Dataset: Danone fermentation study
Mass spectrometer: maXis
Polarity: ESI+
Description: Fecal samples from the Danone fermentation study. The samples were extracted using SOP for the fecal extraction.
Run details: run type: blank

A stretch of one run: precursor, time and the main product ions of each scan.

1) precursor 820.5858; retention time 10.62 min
masses = np.array([99.079,175.130,200.127,259.143,296.191,325.216,397.298,399.296,417.245,559.523,664.492,683.432,685.436,705.459,782.249,786.535,802.895,803.225,803.539,816.070,816.555,817.068,817.127,817.569,817.885,818.092,818.566,818.901,818.995])
heights = np.array([272,285,266,291,215,253,228,253,222,209,222,247,241,272,203,272,1000,924,329,278,475,380,209,316,266,259,443,291,297])

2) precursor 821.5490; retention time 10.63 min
masses = np.array([87.041,154.143,176.143,204.146,316.166,457.276,568.363,686.448,765.491,789.328,791.514,795.555,802.891,803.221,803.553,803.896,806.552,807.609,815.456,817.561,817.612,818.256,818.451,818.573,818.663,818.918,819.026,819.231,819.576,819.908,821.552])
heights = np.array([231,81,75,88,92,94,88,88,141,77,75,126,564,556,447,105,98,92,105,147,83,203,92,229,81,182,135,81,261,876,1000])

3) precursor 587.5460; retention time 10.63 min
masses = np.array([87.043,117.086,157.122,169.027,181.129,226.157,236.964,248.922,261.129,270.976,292.230,310.316,327.149,337.107,353.322,366.945,380.246,467.143,484.484,569.550,578.820,580.583,583.873,584.309,584.393,585.131,585.322,585.403,585.477,585.542,587.551])
heights = np.array([24,25,23,34,22,30,47,30,25,31,22,24,44,40,28,23,48,25,24,23,23,24,23,23,44,28,26,28,26,41,1000])

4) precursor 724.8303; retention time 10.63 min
masses = np.array([81.030,87.043,132.992,165.095,212.107,233.174,251.049,258.203,316.208,329.855,373.743,452.277,474.654,547.345,576.346,607.387,670.571,679.260,685.329,685.437,686.437,687.448,705.830,706.145,721.403,721.447,721.491,721.611,722.405,722.530,723.185,724.824])
heights = np.array([44,49,38,33,32,80,42,37,37,37,42,37,34,37,33,38,34,35,33,1000,427,59,33,77,51,54,94,34,37,75,66,238])

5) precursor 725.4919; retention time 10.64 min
masses = np.array([81.029,87.041,101.070,316.203,337.108,554.378,661.157,663.618,685.439,686.436,687.441,706.156,706.816,710.213,721.471,722.460,722.513,722.585,723.154,723.312,723.502,723.591,723.835,723.988,725.492])
heights = np.array([35,77,35,36,37,42,34,39,1000,434,152,99,40,31,42,53,78,34,40,59,106,56,148,52,494])

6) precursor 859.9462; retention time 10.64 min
masses = np.array([117.090,175.133,233.174,354.276,365.129,380.252,389.251,390.259,467.302,525.345,525.848,554.366,554.877,583.397,583.898,612.425,642.434,679.448,728.994,737.510,795.556,802.887,803.231,803.555,853.590,853.922,857.076,857.980,858.300,859.941])
heights = np.array([188,188,392,217,188,267,217,221,379,246,262,200,237,358,404,237,258,196,258,337,271,846,1000,725,233,279,183,267,279,675])

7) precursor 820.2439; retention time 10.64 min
masses = np.array([145.084,175.127,206.139,261.172,397.136,417.246,592.409,655.935,686.444,726.072,786.859,787.192,788.938,802.887,803.194,803.238,803.556,816.019,816.063,816.567,816.926,817.077,817.518,817.582,818.588,820.238])
heights = np.array([197,220,174,271,216,257,174,206,239,193,174,206,211,619,367,211,271,206,729,853,179,280,211,463,578,1000])

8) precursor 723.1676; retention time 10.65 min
masses = np.array([87.043,117.091,200.121,233.187,259.908,296.188,331.236,337.098,403.254,432.291,496.274,511.582,533.344,560.680,603.401,625.937,657.359,675.425,685.367,685.437,686.437,687.447,691.464,699.513,719.502,719.568,719.992,720.073,720.820,720.974,721.501,721.599,721.626])
heights = np.array([135,142,93,55,46,55,56,104,68,52,49,52,46,50,72,46,50,48,97,1000,305,86,48,50,50,46,79,48,67,61,211,48,49])

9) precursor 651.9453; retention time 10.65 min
masses = np.array([157.116,337.103,338.049,338.106,408.956,621.416,648.112,648.453,649.114,649.377,649.424,650.437,651.951])
heights = np.array([33,1000,31,211,31,34,51,59,39,37,76,45,78])

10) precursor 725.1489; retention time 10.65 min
masses = np.array([87.044,117.090,156.079,157.121,185.115,214.136,233.175,337.104,417.246,440.212,475.575,583.411,596.353,663.449,664.469,685.335,685.433,686.435,687.443,706.151,706.814,721.460,721.512,722.515,723.153,723.505,725.151])
heights = np.array([73,91,42,68,44,43,95,43,41,47,40,42,40,96,41,88,1000,487,146,109,70,103,92,163,126,180,490])

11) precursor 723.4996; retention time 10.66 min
masses = np.array([87.044,200.117,229.149,258.166,325.215,334.888,336.776,353.909,383.142,495.258,551.314,663.450,685.437,686.436,687.438,703.441,719.480,720.001,720.488,720.811,721.022,721.091,721.135,721.507,721.581])
heights = np.array([157,49,64,56,44,111,47,44,50,44,49,42,1000,409,86,66,50,84,76,46,45,56,54,192,54])

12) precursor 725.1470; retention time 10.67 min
masses = np.array([81.030,87.043,117.090,175.138,186.112,200.124,229.142,230.986,244.165,399.231,495.266,587.547,608.410,683.477,685.436,686.446,687.447,691.467,705.475,705.819,706.810,709.480,721.452,721.510,722.199,722.495,723.161,723.492,725.150])
heights = np.array([113,158,84,67,43,45,48,43,53,44,70,68,64,62,1000,459,100,51,51,43,43,58,56,142,43,155,106,112,795])
